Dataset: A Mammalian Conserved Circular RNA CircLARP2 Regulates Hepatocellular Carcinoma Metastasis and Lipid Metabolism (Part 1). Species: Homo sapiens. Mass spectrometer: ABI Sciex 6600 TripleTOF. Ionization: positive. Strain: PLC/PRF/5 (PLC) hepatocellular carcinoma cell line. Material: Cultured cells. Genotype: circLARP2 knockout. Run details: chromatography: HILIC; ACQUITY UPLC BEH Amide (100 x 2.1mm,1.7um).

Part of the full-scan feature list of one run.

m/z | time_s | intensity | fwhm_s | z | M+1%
752.7108 | 1013 | 2.6e6 | 5 | 1 | 53
882.7543 | 1013 | 2.5e6 | 16 | - | -
453.4292 | 1013 | 2.3e6 | 5 | - | -
1418.0062 | 1013 | 8.9e6 | 9 | - | -
1391.9911 | 1013 | 3.3e6 | 7 | 1 | 87
1439.9886 | 1013 | 2.9e6 | 9 | 1 | 73
1444.0232 | 1014 | 1.7e7 | 8 | 1 | 101
1461.0493 | 1014 | 1.2e7 | 15 | 1 | 79
773.6607 | 1014 | 8.4e6 | 6 | 1 | 45
904.8300 | 1014 | 6.6e6 | 9 | - | -
878.8138 | 1014 | 5.5e6 | 7 | 1 | 52
617.5489 | 1014 | 4.2e6 | 8 | - | -
1484.0455 | 1014 | 2.4e6 | 9 | - | -
1490.0838 | 1014 | 2.4e6 | 8 | - | -
1572.4134 | 1014 | 2.3e6 | 3 | - | -
592.5365 | 1014 | 2.3e6 | 9 | - | -
865.8027 | 1014 | 2.3e6 | 9 | - | -
1597.4274 | 1014 | 2.3e6 | 4 | 1 | 106
1623.4407 | 1014 | 2.1e6 | 6 | - | -
1576.3660 | 1014 | 2.0e6 | 4 | 1 | 82
777.6948 | 1014 | 2.0e6 | 7 | - | -
1037.8960 | 1015 | 6.4e6 | 11 | 1 | 78
815.6503 | 1015 | 6.2e6 | 7 | 1 | 57
1063.9121 | 1015 | 5.9e6 | 8 | 1 | 75
1602.3777 | 1015 | 3.2e6 | 5 | 1 | 121
803.7104 | 1015 | 3.2e6 | 8 | 1 | 78
1011.8811 | 1015 | 2.5e6 | 8 | 1 | 70
217.1065 | 1015 | 1.9e6 | 105 | - | -
841.6663 | 1016 | 9.7e6 | 8 | 1 | 62
890.8144 | 1016 | 6.2e6 | 7 | - | -
1466.0036 | 1016 | 5.4e6 | 8 | 1 | 86
1628.3974 | 1016 | 3.0e6 | 6 | 1 | 94
905.8338 | 1017 | 5.0e6 | 7 | 1 | 25
930.8450 | 1017 | 3.8e6 | 10 | 1 | 80
1350.3689 | 1017 | 2.8e6 | 4 | 1 | 92
1654.4142 | 1017 | 2.4e6 | 6 | 1 | 94
1487.0641 | 1017 | 2.1e6 | 8 | - | -
1624.4444 | 1017 | 2.0e6 | 6 | 1 | 83
1470.0383 | 1017 | 2.0e6 | 8 | - | -
867.6826 | 1018 | 7.1e6 | 7 | 1 | 62
829.7258 | 1018 | 3.5e6 | 10 | 1 | 59
982.8192 | 1019 | 4.2e6 | 6 | 1 | 63
609.5227 | 1019 | 3.0e6 | 4 | 1 | 40
573.4865 | 1020 | 2.3e7 | 9 | 1 | 39
877.7237 | 1020 | 1.5e7 | 17 | 1 | 59
954.7904 | 1020 | 8.7e6 | 5 | 1 | 71
893.6974 | 1020 | 2.7e6 | 9 | 1 | 60
746.8459 | 1021 | 2.7e6 | 4 | 1 | 71
956.8611 | 1021 | 2.3e6 | 7 | - | -
697.5171 | 1021 | 1.9e6 | 5 | 1 | 50
1423.0345 | 1022 | 1.9e7 | 7 | 1 | 79
1427.9896 | 1022 | 9.1e6 | 8 | 1 | 105
671.5022 | 1022 | 3.5e6 | 5 | 1 | 36
1449.0492 | 1023 | 2.4e7 | 8 | 1 | 84
520.5077 | 1023 | 1.3e7 | 5 | 1 | 35
599.5020 | 1023 | 1.2e7 | 7 | 1 | 43
1454.0035 | 1023 | 1.0e7 | 9 | 1 | 86
1480.0191 | 1023 | 1.0e7 | 9 | 1 | 101
910.7840 | 1023 | 9.2e6 | 8 | 1 | 62
884.7679 | 1023 | 8.8e6 | 11 | 1 | 61
264.2680 | 1023 | 3.2e6 | 6 | - | -
548.5391 | 1023 | 1.7e6 | 5 | - | -
855.7414 | 1023 | 4.4e6 | 9 | 1 | 77
742.6491 | 1023 | 3.8e6 | 6 | 1 | 59
1503.0972 | 1023 | 3.2e6 | 10 | 1 | 94
806.7936 | 1023 | 1.9e6 | 6 | - | -
976.8311 | 1024 | 2.9e7 | 6 | 1 | 70
719.5720 | 1024 | 2.9e7 | 6 | 1 | 56
927.7398 | 1024 | 1.3e7 | 5 | 1 | 62
931.7490 | 1024 | 1.2e7 | 5 | 1 | 72
649.5173 | 1024 | 9.8e6 | 5 | 1 | 42
905.7579 | 1024 | 6.8e6 | 4 | 1 | 48
623.5013 | 1024 | 6.6e6 | 5 | 1 | 48
698.5933 | 1024 | 3.1e6 | 5 | - | -
243.2101 | 1024 | 2.6e6 | 5 | - | -
259.2414 | 1024 | 2.2e6 | 5 | - | -
257.2256 | 1024 | 2.0e6 | 6 | - | -
287.2724 | 1024 | 1.8e6 | 5 | - | -
1077.9277 | 1025 | 2.7e7 | 8 | 1 | 85
953.7553 | 1025 | 9.0e6 | 5 | 1 | 65
1411.2002 | 1025 | 5.0e6 | 5 | 1 | 102
975.8172 | 1025 | 5.0e6 | 14 | - | -
901.7265 | 1025 | 3.7e6 | 5 | 1 | 61
697.5902 | 1025 | 3.1e6 | 6 | - | -
546.5232 | 1025 | 2.9e6 | 6 | 1 | 47
735.5455 | 1025 | 2.5e6 | 5 | 1 | 46
1484.0514 | 1025 | 2.3e6 | 10 | 1 | 81
943.7127 | 1025 | 2.0e6 | 5 | 1 | 87
782.7213 | 1026 | 2.6e7 | 8 | 1 | 61
1025.8963 | 1026 | 2.3e7 | 7 | 1 | 65
892.8274 | 1026 | 2.4e6 | 6 | 1 | 42
1073.8933 | 1026 | 2.0e6 | 8 | 1 | 83
621.4862 | 1027 | 1.6e7 | 5 | 1 | 44
509.4554 | 1027 | 1.4e7 | 7 | 1 | 38
878.7610 | 1027 | 1.2e7 | 5 | 1 | 75
537.4873 | 1027 | 1.1e7 | 7 | 1 | 42
595.4705 | 1027 | 8.5e6 | 5 | 1 | 35
904.7747 | 1027 | 4.9e6 | 7 | - | -
852.7446 | 1027 | 3.6e6 | 4 | 1 | 78
787.6747 | 1027 | 3.1e6 | 8 | - | -
829.6668 | 1027 | 2.7e6 | 5 | 1 | 50
723.5340 | 1027 | 2.3e6 | 5 | 1 | 58
981.8067 | 1027 | 2.2e6 | 6 | - | -
980.8042 | 1027 | 2.2e6 | 6 | - | -
561.4866 | 1027 | 2.6e7 | 7 | 1 | 43
813.6919 | 1027 | 1.5e7 | 6 | 1 | 57
855.6825 | 1027 | 4.6e6 | 6 | 1 | 57
883.7126 | 1027 | 3.3e6 | 5 | 1 | 55
839.7079 | 1028 | 2.5e7 | 8 | 1 | 60
956.8043 | 1028 | 2.7e6 | 4 | 1 | 79
865.7234 | 1029 | 1.8e7 | 9 | 1 | 63
974.8148 | 1029 | 6.3e6 | 15 | - | -
905.7755 | 1029 | 3.6e6 | 5 | - | -
930.7925 | 1029 | 3.1e6 | 4 | - | -
881.6980 | 1029 | 3.0e6 | 7 | 1 | 77
592.5366 | 1029 | 2.3e6 | 11 | - | -
1424.3870 | 1029 | 1.8e6 | 5 | 1 | 120
931.7938 | 1029 | 3.0e6 | 7 | - | -
958.8193 | 1029 | 2.1e6 | 8 | 1 | 78
1000.8305 | 1029 | 2.1e6 | 13 | - | -
1464.0711 | 1029 | 2.0e6 | 8 | 1 | 57
909.7266 | 1029 | 1.8e6 | 7 | 1 | 70
964.8290 | 1030 | 3.1e6 | 13 | 1 | 66
587.5022 | 1031 | 6.2e6 | 8 | 1 | 45
647.5019 | 1031 | 5.9e6 | 6 | 1 | 46
669.5566 | 1031 | 5.6e6 | 6 | 1 | 55
932.8032 | 1031 | 3.5e6 | 8 | - | -
664.6015 | 1031 | 1.7e6 | 6 | 1 | 63
914.8145 | 1032 | 1.8e7 | 6 | 1 | 67
979.8486 | 1032 | 9.5e6 | 7 | 1 | 42
891.7389 | 1032 | 8.2e6 | 6 | 1 | 64
651.5331 | 1032 | 5.6e6 | 11 | 1 | 53
383.3297 | 1032 | 4.9e6 | 6 | 1 | 27
919.7133 | 1032 | 3.9e6 | 5 | - | -
854.7623 | 1032 | 3.5e6 | 2 | - | -
1472.0509 | 1032 | 2.0e6 | 9 | - | -
903.7399 | 1033 | 2.2e7 | 6 | 1 | 56
929.7548 | 1033 | 2.0e7 | 5 | 1 | 62
880.7754 | 1033 | 1.2e7 | 5 | 1 | 79
625.5177 | 1033 | 1.0e7 | 6 | 1 | 55
955.7700 | 1033 | 8.2e6 | 5 | 1 | 56
535.5071 | 1033 | 7.4e6 | 7 | 1 | 43
908.8078 | 1033 | 7.2e6 | 5 | 1 | 70
695.5721 | 1033 | 6.5e6 | 3 | - | -
885.7281 | 1033 | 6.3e6 | 3 | 1 | 71
907.7804 | 1033 | 6.1e6 | 5 | - | -
982.8217 | 1033 | 4.7e6 | 5 | 1 | 74
945.7291 | 1033 | 4.3e6 | 4 | 1 | 69
509.4919 | 1033 | 3.8e6 | 5 | - | -
859.7133 | 1033 | 2.8e6 | 3 | - | -
911.7413 | 1033 | 1.9e6 | 4 | - | -
1065.9283 | 1033 | 1.1e7 | 7 | 1 | 70
936.7987 | 1033 | 6.9e6 | 14 | 1 | 74
962.8145 | 1033 | 5.4e6 | 4 | 1 | 61
906.7892 | 1033 | 5.3e6 | 11 | - | -
609.5229 | 1033 | 4.6e6 | 5 | 1 | 51
940.8299 | 1033 | 4.2e6 | 5 | 1 | 59
863.7443 | 1033 | 3.9e6 | 4 | 1 | 50
1004.8613 | 1033 | 3.5e6 | 5 | 1 | 65
1091.9430 | 1033 | 2.5e6 | 5 | 1 | 94
615.5336 | 1033 | 2.3e6 | 9 | - | -
673.5175 | 1033 | 2.1e6 | 3 | - | -
917.7529 | 1033 | 1.9e6 | 4 | - | -
837.7277 | 1033 | 1.9e6 | 4 | - | -
921.7136 | 1033 | 1.8e6 | 3 | - | -
690.6168 | 1034 | 3.6e6 | 6 | - | -
980.8015 | 1034 | 2.0e6 | 3 | - | -
869.6972 | 1035 | 1.7e7 | 9 | 1 | 55
843.6832 | 1035 | 7.2e6 | 6 | 1 | 58
801.6924 | 1035 | 6.9e6 | 8 | 1 | 54
907.8497 | 1035 | 6.1e6 | 6 | - | -
1039.9132 | 1035 | 5.9e6 | 8 | 1 | 98
945.8665 | 1035 | 5.4e6 | 13 | - | -
1632.4271 | 1035 | 4.1e6 | 4 | 1 | 97
597.4864 | 1035 | 3.4e6 | 12 | - | -
897.7216 | 1035 | 3.4e6 | 6 | - | -
976.8307 | 1035 | 2.6e7 | 13 | 1 | 75
1684.4593 | 1035 | 8.3e6 | 7 | 1 | 104
1710.4743 | 1035 | 4.9e6 | 10 | 1 | 134
806.7278 | 1035 | 4.0e6 | 5 | - | -
932.8607 | 1036 | 1.5e7 | 7 | 1 | 72
1658.4447 | 1036 | 7.5e6 | 7 | 1 | 104
858.7582 | 1036 | 6.7e6 | 9 | 1 | 48
522.4589 | 1036 | 4.5e6 | 14 | - | -
831.7418 | 1037 | 1.3e7 | 7 | 1 | 75
1653.4878 | 1037 | 1.3e7 | 5 | 1 | 117
1679.5049 | 1037 | 1.3e7 | 6 | 1 | 142
906.8427 | 1037 | 1.1e7 | 6 | - | -
919.8482 | 1037 | 1.0e7 | 8 | - | -
1705.5195 | 1037 | 9.1e6 | 6 | 1 | 106
1627.4716 | 1037 | 6.9e6 | 4 | 1 | 105
495.4396 | 1038 | 5.8e6 | 7 | 1 | 43
805.7255 | 1038 | 4.2e6 | 6 | - | -
1731.5330 | 1038 | 3.6e6 | 3 | 1 | 89
632.5675 | 1038 | 2.1e6 | 16 | - | -
340.2921 | 1038 | 2.0e6 | 10 | - | -
958.8760 | 1039 | 9.5e6 | 11 | 1 | 68
1712.4791 | 1039 | 4.5e6 | 9 | - | -
857.7580 | 1040 | 1.8e7 | 9 | - | -
912.7987 | 1040 | 1.3e7 | 14 | 1 | 74
